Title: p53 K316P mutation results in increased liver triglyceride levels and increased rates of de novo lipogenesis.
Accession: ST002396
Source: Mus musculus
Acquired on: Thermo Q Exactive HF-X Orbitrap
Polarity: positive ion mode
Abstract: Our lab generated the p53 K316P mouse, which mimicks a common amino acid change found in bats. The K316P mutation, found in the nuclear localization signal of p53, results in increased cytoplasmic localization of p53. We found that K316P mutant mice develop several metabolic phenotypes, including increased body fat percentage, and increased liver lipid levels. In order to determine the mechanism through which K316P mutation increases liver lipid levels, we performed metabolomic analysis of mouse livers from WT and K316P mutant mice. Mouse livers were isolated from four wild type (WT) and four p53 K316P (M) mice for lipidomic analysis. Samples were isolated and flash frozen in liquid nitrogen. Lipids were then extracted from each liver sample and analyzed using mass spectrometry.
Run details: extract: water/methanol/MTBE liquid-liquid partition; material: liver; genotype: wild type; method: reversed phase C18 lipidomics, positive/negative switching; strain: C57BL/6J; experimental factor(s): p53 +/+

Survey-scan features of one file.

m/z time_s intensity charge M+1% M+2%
727.5669 724 1.2e8 1 61 19
801.6856 725 3.4e9 1 51 14
823.6672 725 4.0e8 1 53 15
1602.3644 725 2.3e8 1 105 56
839.6412 725 5.8e7 1 52 20
1624.3469 725 5.0e7 1 118 56
776.6535 725 4.2e7 1 48 15
590.5877 728 7.4e7 1 45 10
592.6761 729 1.2e8 1 46 10
616.6038 729 5.1e7 1 49 -
630.5803 729 3.9e7 1 34 -
656.5966 729 3.7e7 1 43 10
647.4595 731 5.7e7 1 44 10
844.6799 732 5.7e7 1 52 16
645.5439 732 4.0e7 1 48 11
820.6650 733 1.3e8 1 51 15
780.6724 733 1.1e8 1 52 15
894.6954 733 8.6e7 1 56 21
618.6191 733 4.7e7 1 37 8
798.6837 733 3.8e7 1 53 16
818.6639 735 5.2e7 1 56 -
841.7168 737 3.6e7 1 54 17
671.6138 739 3.8e7 - - -
630.6186 740 4.7e8 1 46 11
870.6948 740 9.5e7 1 59 16
648.6293 740 7.0e7 1 42 -
612.6084 740 4.4e7 1 50 -
815.7001 741 8.0e9 1 52 15
1630.3940 741 9.1e8 1 106 58
1652.3763 741 7.5e7 1 115 59
853.6554 741 6.4e7 1 57 19
797.6898 741 5.5e7 - - -
837.6819 743 4.5e8 1 52 15
778.6093 743 3.9e7 1 49 12
814.6716 744 3.9e8 - - -
264.2687 744 2.1e8 1 19 2
797.6444 744 4.7e7 1 60 20
604.6032 745 1.3e9 1 44 10
644.5958 745 3.0e8 1 45 10
622.6139 745 1.7e8 1 45 11
586.5925 745 1.3e8 1 44 10
1266.2034 745 1.1e8 1 93 45
670.6113 745 7.4e7 - - -
1292.2182 745 3.8e7 1 94 45
794.6882 748 3.4e8 1 54 16
834.6805 748 2.8e8 1 53 17
632.6346 748 1.5e8 1 46 10
812.6991 748 1.2e8 - - -
269.2265 753 1.7e9 1 22 2
213.1640 753 7.9e7 1 14 -
829.7168 756 1.6e8 1 54 15
658.6118 759 2.6e8 1 45 10
618.6193 760 4.0e8 1 45 10
636.6298 760 5.2e7 1 49 -
264.2690 760 4.8e7 1 20 -
600.6088 760 4.0e7 1 44 10
846.6956 763 4.4e7 1 53 29
914.7246 763 3.7e7 1 65 -
990.7552 769 4.6e7 1 76 -
890.7237 770 1.4e8 1 64 -
843.7314 770 6.2e7 1 55 16
895.6795 770 3.5e7 1 65 -
795.6286 771 1.0e9 1 61 19
817.6101 771 2.9e8 1 63 19
812.6546 771 2.7e8 1 60 19
940.7388 771 1.9e8 1 69 -
833.5842 771 5.3e7 1 60 24
945.6944 771 4.1e7 1 69 -
713.5497 771 3.6e7 1 52 14
632.6344 774 1.6e9 1 47 11
672.6268 774 3.2e8 1 45 11
650.6448 774 2.2e8 1 47 11
264.2687 774 1.8e8 1 19 -
614.6238 774 1.6e8 1 50 11
1322.2653 774 1.1e8 1 95 45
864.7082 777 4.3e7 1 61 -
921.6950 778 9.4e7 1 63 24
966.7554 779 4.8e8 1 69 25
971.7106 779 6.3e7 1 70 25
621.4883 779 5.0e7 1 44 -
1016.7706 779 4.3e7 1 79 -
1447.9652 781 2.0e8 1 87 44
1464.9917 781 7.6e7 1 94 43
1469.9455 781 4.7e7 1 86 69
646.6497 782 4.2e7 1 45 10
916.7394 784 4.7e8 1 64 -
866.7232 784 2.9e8 1 59 -
1497.9804 784 1.5e8 1 93 46
840.7074 784 6.5e7 - - -
1515.0073 784 6.1e7 1 89 51
571.4723 784 5.8e7 1 40 -
652.6602 784 5.1e7 1 50 12
871.6787 784 4.1e7 1 59 -
899.7090 785 3.9e7 1 62 -
597.4878 786 3.5e8 1 42 -
942.7547 788 1.7e9 1 68 -
992.7706 788 8.7e8 1 71 28
947.7098 788 2.3e8 1 63 24
269.2264 788 2.2e8 1 22 3
647.5034 788 1.9e8 1 47 -
925.7280 788 1.2e8 1 66 -
997.7259 788 9.7e7 1 68 27
963.6837 788 6.8e7 1 66 29
645.4877 788 6.5e7 1 46 -
975.7433 788 4.5e7 1 68 23
841.7110 788 3.9e7 - - -
897.6941 789 1.1e8 1 63 -
595.4722 789 9.5e7 1 45 -
1500.9948 789 3.7e7 1 53 17
892.7389 790 9.7e8 1 62 -
623.5033 790 1.2e8 1 46 -
875.7121 790 9.5e7 1 63 20
1491.0082 790 6.6e7 1 82 -
895.7490 790 4.9e7 - - -
648.7378 790 3.7e7 1 46 -
1423.9645 792 2.2e8 1 86 42
1440.9916 792 8.2e7 1 88 43
1445.9465 792 4.7e7 1 92 -
599.5035 794 2.5e9 1 43 10
1449.9814 794 1.9e9 1 89 44
1467.0071 794 7.3e8 1 89 44
1471.9614 794 2.8e8 1 85 54
764.6767 794 3.8e7 1 60 18
994.7861 797 3.2e8 1 72 26
816.7075 797 9.0e7 1 59 20
918.7548 798 2.4e9 1 65 -
968.7706 798 1.1e9 1 70 27
901.7275 798 1.8e8 1 65 -
621.4880 798 1.6e8 1 52 -
952.7476 798 3.7e7 - - -
1475.9956 800 2.0e8 1 94 47
625.5193 800 1.1e8 1 44 16
1493.0223 800 8.2e7 1 87 41
842.7232 801 2.8e8 1 60 18
545.4569 801 3.5e7 1 33 -
868.7390 803 1.5e9 1 61 -
571.4722 803 2.2e8 1 42 -
851.7125 803 1.4e8 1 62 -
923.7102 803 8.9e7 1 61 -
873.6940 803 8.4e7 1 63 -
1020.8021 803 6.7e7 1 82 30
547.4725 803 6.5e7 1 43 -
915.6844 804 4.2e7 1 58 -
894.7549 805 3.8e9 1 63 19
597.4881 805 7.2e8 1 42 -
877.7282 805 3.9e8 1 66 21
899.7100 805 1.8e8 1 68 -
964.8340 805 4.0e7 1 73 30
944.7708 807 4.2e9 1 69 -
647.5037 807 3.2e8 1 45 -
927.7439 807 2.9e8 1 65 -
949.7261 807 2.2e8 1 65 -
965.7005 808 4.4e7 1 69 -
994.7866 809 2.5e8 1 76 -
968.7709 811 6.0e8 1 73 -
970.7847 811 5.6e8 - - -
1451.9964 812 5.4e8 1 94 45
1469.0230 812 2.1e8 1 85 39
595.4725 812 1.2e8 1 39 -
1473.9778 812 7.3e7 1 102 -
1425.9808 812 5.7e7 1 84 42
603.5262 812 3.6e7 1 15 -
1478.0122 813 2.1e8 1 93 44
882.7547 813 1.3e8 1 63 19
627.5350 813 1.3e8 1 42 12
1495.0388 813 8.2e7 1 92 44
947.7888 815 1.0e9 1 34 9
649.5192 815 1.7e8 1 42 17
929.7587 815 1.4e8 1 72 22
856.7395 815 4.9e7 1 67 22
623.5037 816 3.6e8 1 46 -
903.7437 816 3.4e8 1 63 21
996.8011 816 2.0e8 1 72 -
906.7545 816 1.2e8 1 66 -
932.7700 816 6.6e7 1 61 -
951.7392 816 5.3e7 1 60 -
1022.8179 816 4.0e7 1 73 -
920.7705 818 4.1e9 1 66 22
925.7257 818 2.0e8 1 66 -
495.4411 818 1.1e8 1 29 7
740.6763 818 9.6e7 1 48 14
941.7004 818 4.8e7 1 68 28
990.8493 818 4.3e7 1 72 29
971.7898 819 4.3e8 1 92 -
818.7236 819 1.3e8 1 56 17
625.5184 819 9.0e7 1 50 -
792.7077 819 3.6e7 1 61 -
953.7579 819 3.6e7 1 74 -
547.4727 820 2.0e8 1 39 -
621.4880 820 1.2e8 1 45 -
849.6955 820 4.7e7 1 51 -
949.7276 820 3.6e7 - - -
844.7395 822 8.0e8 1 58 18
573.4882 822 6.5e8 1 40 -
875.7109 822 1.2e8 1 66 -
827.7135 822 6.1e7 1 49 16
599.5038 823 2.2e9 1 41 -
901.7254 823 2.4e8 1 64 -
966.8483 823 4.5e7 - - -
917.6980 823 3.7e7 1 63 -
